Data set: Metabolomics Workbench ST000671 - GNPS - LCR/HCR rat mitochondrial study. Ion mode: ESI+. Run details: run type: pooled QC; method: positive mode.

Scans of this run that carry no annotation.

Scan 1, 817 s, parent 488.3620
88.125 23
165.092 13
342.939 5
471.331 45
488.361 100

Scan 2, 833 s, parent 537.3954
281.052 4
282.047 7
537.395 100

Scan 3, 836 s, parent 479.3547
88.114 100
89.116 26

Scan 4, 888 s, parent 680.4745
495.267 18
551.322 11
607.375 2
607.402 17
663.449 100
680.479 28

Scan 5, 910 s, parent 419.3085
88.112 19
104.991 14
127.149 4
149.023 19
314.969 24
340.944 57
358.951 100
358.986 26

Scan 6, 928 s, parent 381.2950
102.130 12
260.958 96
320.953 100

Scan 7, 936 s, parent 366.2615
88.114 50
201.042 22
203.052 2
204.050 1
279.094 100
279.186 4
296.921 10
366.263 17

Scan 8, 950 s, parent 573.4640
59.062 12
573.461 100

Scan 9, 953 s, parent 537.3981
281.049 2
282.051 4
329.238 2
493.290 2
520.140 12
537.392 100

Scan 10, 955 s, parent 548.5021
88.114 15
100.111 10
102.129 8
107.051 8
149.059 23
163.110 13
167.073 14
317.109 24
377.136 8
419.353 93
461.147 15
465.214 12
475.415 100
489.254 36
531.409 6
531.423 9
531.461 9
548.500 87

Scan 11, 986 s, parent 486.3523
88.114 15
486.358 100

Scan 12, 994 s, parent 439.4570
88.112 50
102.131 60
235.110 10
239.149 20
344.994 49
352.360 37
357.044 50
357.136 37
357.161 100
357.206 12
381.215 13
